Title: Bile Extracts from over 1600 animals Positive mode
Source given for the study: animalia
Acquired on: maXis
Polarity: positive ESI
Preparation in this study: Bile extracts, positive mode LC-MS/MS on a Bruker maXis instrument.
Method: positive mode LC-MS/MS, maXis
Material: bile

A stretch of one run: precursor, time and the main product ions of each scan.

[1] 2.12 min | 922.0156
strong (>30%): 922.018
weak (<5%): 791.039 592.937

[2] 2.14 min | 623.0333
strong (>30%): 540.005 623.031 477.988 558.017
medium (5-30%): 475.995 393.972 455.987 541.008 413.977 415.976 331.951 457.987 351.962 353.958 289.944 478.989
weak (<5%): 269.941 373.963 290.927 395.967 291.939 496.001 349.966 559.013 125.993 204.974 311.943 274.931

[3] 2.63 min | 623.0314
strong (>30%): 623.033 540.006 477.989 558.015
medium (5-30%): 393.972 455.987 475.992 413.977 415.972 331.954 541.011 351.957 289.939 457.988 353.954 559.016 290.930 125.991
weak (<5%): 287.948 352.947 478.986 373.962 395.957 269.939 414.959 291.939 333.955

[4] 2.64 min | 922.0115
strong (>30%): 301.071 922.022
medium (5-30%): 302.073 303.070
weak (<5%): 302.020 301.140 219.060 441.031 628.027

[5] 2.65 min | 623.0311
strong (>30%): 540.007 623.032 477.988 558.016
medium (5-30%): 393.972 475.993 455.986 415.973 413.979 331.954 541.008 351.958 289.946 353.955 457.984 290.925 287.952 291.935 269.933 333.944
weak (<5%): 247.932 559.020 274.932 373.963 395.966 371.967 311.948 329.960

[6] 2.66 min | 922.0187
strong (>30%): 922.020 301.069
weak (<5%): 302.059 301.131 789.950 600.017 323.048 251.083 415.038

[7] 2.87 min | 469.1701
strong (>30%): 123.055 169.062
medium (5-30%): 255.115 241.096 226.068 170.072 283.106 256.118 173.090 210.090 241.009 124.059 125.073 225.114 157.051 225.078
weak (<5%): 206.114 167.081 257.099 284.008 261.131

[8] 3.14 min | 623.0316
strong (>30%): 540.005 623.030 477.990 558.017
medium (5-30%): 393.970 455.986 475.992 413.979 415.969 541.008 331.952 351.958 289.942 457.984 478.987 291.939
weak (<5%): 353.959 269.939 559.024 329.962 373.967 125.993 287.947 274.933 333.948 395.966 411.978 290.926

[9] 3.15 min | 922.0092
strong (>30%): 922.004
medium (5-30%): 503.152
weak (<5%): 413.247 129.051 861.378

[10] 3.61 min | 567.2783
strong (>30%): 391.238 392.245
medium (5-30%): 567.270
weak (<5%): 391.134 389.224 255.218 136.075 392.181 505.186 187.072 369.079 391.084 393.259 461.253 209.024 322.147 194.126 162.021 109.102 377.142 421.115 175.035

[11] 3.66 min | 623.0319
strong (>30%): 540.007 623.035 477.990
medium (5-30%): 558.017 475.991 393.971 455.988 415.973 413.976 541.009 331.953 351.960 289.941 457.981 373.964 353.954
weak (<5%): 287.945 395.963 559.016 333.949 290.927 274.933 416.963 292.925 478.989 309.952 329.955 269.936

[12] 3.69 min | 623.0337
strong (>30%): 540.006 623.031 477.988 558.019
medium (5-30%): 393.970 475.993 455.987 331.954 415.974 413.975 541.011 351.959 289.941 457.979 287.947 353.957 269.937 478.985 290.931
weak (<5%): 373.968 559.027 245.934 125.992 291.942 354.940 311.949 371.971 333.955

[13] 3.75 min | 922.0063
strong (>30%): 922.005
medium (5-30%): 278.170 856.357 480.279 426.112 239.052 363.106 245.092
weak (<5%): 303.091 404.124 389.059

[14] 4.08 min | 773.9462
strong (>30%): 462.266 480.276 463.269
medium (5-30%): 498.287 337.251 481.280 516.297 499.290 464.267
weak (<5%): 338.253 482.278 517.301 319.241 500.289

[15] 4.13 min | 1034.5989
strong (>30%): 462.266 480.276 498.287 463.269
medium (5-30%): 481.280 516.297 337.251 499.290 464.267 1031.593
weak (<5%): 1032.597 482.278 517.300 338.255 500.288 465.270

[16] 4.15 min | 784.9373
strong (>30%): 538.281 462.266 480.277 539.283
medium (5-30%): 463.271 498.287 520.269 337.249 481.276 502.255 540.280 413.264 499.292 521.271 464.266 516.300 395.254
weak (<5%): 338.254 484.250 503.261 482.279 319.242 126.022 517.299 541.281 522.269 520.173 414.266

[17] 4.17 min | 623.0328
strong (>30%): 540.006 623.032 477.988 558.018
medium (5-30%): 475.993 393.969 455.987 413.976 415.972 331.954 541.009 351.960 457.982 289.944 478.985 287.946
weak (<5%): 269.937 333.951 290.926 373.966 353.957 559.021 395.970 291.940 329.955 352.943

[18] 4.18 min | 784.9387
strong (>30%): 538.280 462.265 480.278 539.282
medium (5-30%): 463.270 498.288 520.269 337.250 502.256 481.277 413.266 464.267 521.275 516.301 540.278 499.292
weak (<5%): 484.248 338.256 395.257 503.256 414.266 482.273 319.240 148.004 517.302 522.265 500.290 538.111

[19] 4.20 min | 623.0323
strong (>30%): 540.006 623.032 477.990 558.017
medium (5-30%): 475.993 393.970 455.986 415.974 413.974 541.009 331.953 351.959 457.984 289.943 395.965 478.991 269.937
weak (<5%): 353.957 290.925 291.940 125.992 373.962 559.019 391.976 287.944

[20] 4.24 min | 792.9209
strong (>30%): 462.266 538.280 480.280 463.272
medium (5-30%): 337.252 498.291 500.213 481.276 539.284 464.266 560.256 520.273 516.296 319.244 554.233 338.255
weak (<5%): 413.261 502.234 501.213 499.291 518.233 536.237 482.280 420.214 521.270 540.279 520.205 462.126

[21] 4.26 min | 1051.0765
strong (>30%): 538.281 462.269 498.284 480.275
medium (5-30%): 516.299 539.282 499.288 1031.593 463.269 481.285 1032.591 520.271 517.304 540.279 560.253 1033.548
weak (<5%): 533.314 518.299 464.271 482.276 500.286 337.250 1034.534 1034.592 534.339 501.291 1034.489

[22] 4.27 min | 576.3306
strong (>30%): 462.266 337.249
medium (5-30%): 463.269 227.144 208.061 338.256 319.233 199.151 213.161 227.177 464.278 126.024 463.208 209.136 320.242 480.279 159.115 464.250 554.248
weak (<5%): 147.107 185.142 243.153 241.189 210.136 255.163 222.083 556.252 183.121

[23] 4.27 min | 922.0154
strong (>30%): 922.011
medium (5-30%): 462.263 337.258 407.294 480.274 406.296
weak (<5%): 463.272 353.240 227.136 337.212 408.188 183.154 481.247 121.110 355.214 538.298 482.219 338.144 412.099 405.167

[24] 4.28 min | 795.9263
strong (>30%): 462.268 538.278 480.276 463.269
medium (5-30%): 337.255 520.272 539.285 560.266 498.285 502.258 464.265 481.281 500.215 540.279 560.226 554.243 499.295 338.259 521.273 561.261 516.293 413.265
weak (<5%): 501.213 126.023 319.231 518.208 465.260 482.283

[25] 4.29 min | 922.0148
strong (>30%): 922.021
medium (5-30%): 462.256 337.249 463.261 480.272 481.290
weak (<5%): 484.249 539.295 338.257 790.004 227.132 480.214 253.064 213.146 230.103 248.058

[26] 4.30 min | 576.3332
strong (>30%): 462.264 337.247 463.267
medium (5-30%): 227.137 319.238 208.065 338.248 554.253 462.179 126.021 213.165 463.193 536.245 464.260 209.128 189.136 352.149 480.247 554.217 241.135 214.168 309.253 175.141 185.138 243.179 141.021 201.165 480.279

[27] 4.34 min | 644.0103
strong (>30%): 554.245
medium (5-30%): 555.257 556.243 293.206 397.307 573.271 554.182 462.270 325.246 572.261 307.246 227.151 415.328 338.242 254.190 536.220 199.023 379.289 355.279 255.215 344.270 414.314 229.202 554.138
weak (<5%): 463.250 398.304 413.259 375.055

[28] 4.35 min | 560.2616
strong (>30%): 560.263
medium (5-30%): 554.250 557.248
weak (<5%): 148.002 558.235 337.256 319.251 524.241 241.996 521.231 516.179 223.139 347.182 340.254 462.268 339.278 173.100 269.146 384.278 524.201 178.039 539.240 227.144 327.274 316.143 526.248

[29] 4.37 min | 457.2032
strong (>30%): 281.171
medium (5-30%): 457.204 282.177 377.192
weak (<5%): 263.143 455.176 237.154 283.218 348.168 215.186 179.160 147.072 225.007 173.131 137.081 151.044 256.122 422.162

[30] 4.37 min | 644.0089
strong (>30%): 554.244
medium (5-30%): 555.236 572.271 413.266 644.004 413.237 414.270 397.306 554.158 556.241 213.134 255.138 269.190 560.269 281.238 396.292 147.116 295.212 462.245 504.227 457.173 177.034 127.072 197.116

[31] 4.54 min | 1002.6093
strong (>30%): 464.281 465.284
medium (5-30%): 482.291 466.283
weak (<5%): 483.295 500.301 339.266

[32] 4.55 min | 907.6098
strong (>30%): 354.277 372.289 464.281 408.309
medium (5-30%): 355.280 337.252 390.299 373.292 465.285 409.313 338.255 482.291
weak (<5%): 391.301 319.241 356.285 466.287 227.144

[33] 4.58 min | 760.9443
strong (>30%): 464.281 522.285 465.287
medium (5-30%): 486.263 504.274 523.289 482.291 466.281 505.278 487.267 524.288 483.293
weak (<5%): 339.268 500.304 488.265 201.163 462.268 506.281 208.064 148.000

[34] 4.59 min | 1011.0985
strong (>30%): 522.285 464.282 482.292
medium (5-30%): 465.285 523.287 500.300 504.274 999.607 483.296 524.287 466.284 462.271 498.287 1000.611 480.277
weak (<5%): 501.308 484.293 1001.594 516.301 525.283 505.276 486.262

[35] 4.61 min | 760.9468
strong (>30%): 464.280 522.285 465.286
medium (5-30%): 504.274 486.266 523.289 482.292 505.274 466.285 487.269 524.286
weak (<5%): 483.292 506.277 339.269 148.005 500.310 462.259 488.267 201.164 208.064 463.270

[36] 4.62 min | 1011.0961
strong (>30%): 464.282 522.285 482.292 465.284 523.289
medium (5-30%): 500.300 483.294 524.285 504.273 462.268 498.284 999.600 466.283 1000.605 501.299 480.276
weak (<5%): 484.294 486.261 516.301 505.276 1001.594 481.281

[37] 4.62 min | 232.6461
strong (>30%): 126.022 159.117
medium (5-30%): 161.133 119.086 107.088 173.134 147.115 133.102 145.106 105.072 108.014 131.085 127.021 135.120 169.095 187.143 149.136 121.104 109.096 148.118 175.147 199.150 201.160 162.136 177.131 213.168 183.120 172.127

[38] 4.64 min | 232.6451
strong (>30%): 126.023 119.087
medium (5-30%): 159.116 108.013 147.115 187.151 145.103 133.104 161.135 107.086 201.164 131.084 105.070 186.141 121.100 177.131 95.091 109.098 106.075 199.145 162.138 171.114 185.130 187.129 135.112 189.162 167.082 158.110

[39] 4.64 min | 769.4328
strong (>30%): 464.282 522.287
medium (5-30%): 465.283 504.274 523.288 486.261 482.287 502.237 500.305 544.265 466.289
weak (<5%): 339.266 538.282 487.263 433.324 505.273 545.259 483.303 215.178 524.291 208.063 397.266 354.184 538.226 397.298 382.206 501.303

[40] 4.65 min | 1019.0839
strong (>30%): 522.285 464.281 500.303
medium (5-30%): 482.292 523.288 465.282 462.263 501.309 504.277 480.275 524.290 498.282 483.293 466.280 544.263 999.599
weak (<5%): 463.269 502.308 484.293 516.296 481.278 397.268 1000.610 538.283 1001.554 1015.604 545.277 499.296

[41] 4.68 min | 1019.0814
strong (>30%): 522.285 464.281
medium (5-30%): 500.301 523.288 482.292 465.283 501.306 462.265 483.298 504.275 498.286
weak (<5%): 466.282 544.266 524.277 999.601 480.280 463.260 516.297 397.267 502.284 484.299 499.294 505.267 481.280 502.319 523.215

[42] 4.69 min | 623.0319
strong (>30%): 540.006 623.032 477.989 558.016
medium (5-30%): 475.995 393.970 455.987 413.976 541.009 415.970 331.954 351.960 289.943 457.983 353.956 395.968 269.937
weak (<5%): 478.987 559.027 290.929 329.957 287.947 352.945 291.937 414.963

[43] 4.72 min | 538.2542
strong (>30%): 538.248
medium (5-30%): 520.236 502.227 521.243
weak (<5%): 413.260 522.253 484.243 111.044 504.233 503.234 148.003 207.190 502.173 153.035 337.241 123.123 253.212 147.107 503.154 359.246 359.271 98.065 484.191 518.195 201.161 520.109 166.058 503.196

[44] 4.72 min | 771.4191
strong (>30%): 464.282 433.328 522.284 544.268 504.275 465.285 397.307
medium (5-30%): 415.317 486.262 339.270 434.334 502.227 379.301 416.320 398.318 523.288 148.003 505.287 503.230 398.273 466.283 538.275 340.272 482.287 520.237 545.273 177.129 380.304

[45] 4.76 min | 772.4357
strong (>30%): 464.281 522.284 544.270
medium (5-30%): 465.284 504.269 523.285 482.294 486.266 545.267 433.326 466.282 500.302 505.269 524.284 483.295 538.242 339.271 415.323
weak (<5%): 538.276 506.270 467.285 379.302 126.019 321.264 502.231 522.147 546.266 397.263

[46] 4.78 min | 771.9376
strong (>30%): 464.281 522.285 465.284 544.267 504.274
medium (5-30%): 523.295 524.292 482.294 339.268 466.280 486.262 433.334 545.272 538.265 431.321 504.217 505.292 502.237 505.258 522.203 467.275 397.281 321.256
weak (<5%): 545.222 500.294 487.257 483.295 464.161

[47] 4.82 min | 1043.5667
strong (>30%): 544.268 522.287 545.273
medium (5-30%): 464.282 1043.577 523.287 546.267 500.304 524.289 545.200
weak (<5%): 504.257 466.276 539.248 465.281 546.214 1021.585 1039.573 543.294 967.518 501.301 525.268 483.298 1003.549 502.300 464.233 546.162 1024.572 1024.535

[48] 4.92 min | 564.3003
strong (>30%): 144.066 138.055 186.076 126.055
medium (5-30%): 204.084 168.056 145.068 96.045 127.039 562.276 507.314 139.057 144.040 187.080 199.017 107.082 561.248 544.267 108.021
weak (<5%): 165.131 538.245 205.087 402.093 523.290 303.157 109.027 186.034 116.075

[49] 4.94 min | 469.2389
strong (>30%): 293.208
medium (5-30%): 355.261 294.214 295.224 431.276
weak (<5%): 199.021 294.180 295.192 345.198 356.266 469.242 413.280 109.099 255.213 277.183 412.289 433.180 293.128 337.236 193.083 221.141 374.187 217.189 245.152 241.152 350.083 113.098 159.045

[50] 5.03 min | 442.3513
strong (>30%): 442.353
medium (5-30%): 145.109 119.091 227.181 265.173 144.098 365.261 241.192 175.137 97.106 199.154 427.276 121.100 241.138 267.190 164.152 161.140 331.188 123.112 281.249 105.067 239.121 263.245 333.167 161.114 183.096 188.143 213.154

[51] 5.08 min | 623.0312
strong (>30%): 540.006 623.034 395.292 477.988 558.018
medium (5-30%): 393.968 475.995 455.983 415.971 413.303 541.013 413.979 396.296 351.957 331.949 289.943 373.960 287.950
weak (<5%): 333.950 457.973 269.938 395.965 559.020 290.933 353.954 309.954 478.985 414.307
